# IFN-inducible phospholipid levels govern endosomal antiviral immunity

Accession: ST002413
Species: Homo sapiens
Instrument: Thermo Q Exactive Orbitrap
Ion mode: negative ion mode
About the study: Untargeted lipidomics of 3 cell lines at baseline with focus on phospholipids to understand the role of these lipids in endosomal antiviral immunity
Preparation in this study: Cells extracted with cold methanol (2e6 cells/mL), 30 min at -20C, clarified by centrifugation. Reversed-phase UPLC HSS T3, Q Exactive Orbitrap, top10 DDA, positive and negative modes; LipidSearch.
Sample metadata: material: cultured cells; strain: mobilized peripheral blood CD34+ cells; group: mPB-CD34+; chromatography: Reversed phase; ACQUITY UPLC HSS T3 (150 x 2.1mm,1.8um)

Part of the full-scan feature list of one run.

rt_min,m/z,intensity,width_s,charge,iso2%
10.90,728.6301,1.2e4,47,-,-
10.90,840.5777,9.4e3,10,-,-
10.92,681.5815,2.3e4,17,-,-
10.92,850.6043,2.0e4,115,-,-
10.92,1134.7920,1.5e4,17,-,-
10.92,257.9256,1.0e4,49,-,-
10.92,860.6963,9.8e3,22,-,-
10.94,529.3914,2.9e4,6,-,-
10.94,527.2920,1.6e4,107,-,-
10.94,829.4880,1.4e4,50,-,-
10.94,545.2838,1.2e4,89,-,-
10.94,469.2674,1.1e4,11,-,-
10.97,664.5921,1.6e4,13,-,-
10.97,205.9621,1.1e4,45,-,-
10.97,901.5990,1.1e4,22,-,-
10.99,898.5172,1.6e4,52,-,-
10.99,383.1449,1.6e4,82,-,-
10.99,160.9734,1.5e4,230,-,-
10.99,295.2289,1.0e4,10,-,-
10.99,268.1928,9.3e3,22,-,-
10.99,240.9701,8.7e3,20,-,-
11.01,868.6468,1.2e4,24,-,-
11.01,465.1289,1.1e4,8,-,-
11.01,197.1546,9.5e3,42,-,-
11.04,192.8562,2.6e4,174,-,-
11.04,826.5643,1.5e4,24,-,-
11.04,325.3124,1.2e4,33,-,-
11.04,898.6190,1.0e4,13,-,-
11.06,878.5554,1.8e4,54,-,-
11.06,852.6164,1.6e4,138,-,-
11.06,339.3280,1.2e4,18,-,-
11.06,631.3502,1.1e4,13,-,-
11.06,412.1215,1.0e4,17,-,-
11.06,722.5149,9.2e3,14,-,-
11.06,255.2196,7.9e3,11,-,-
11.08,702.5470,2.5e4,64,-,-
11.08,779.6045,1.6e4,119,-,-
11.08,328.1847,1.2e4,27,-,-
11.11,201.8478,9.3e3,36,-,-
11.13,766.5431,1.3e4,27,-,-
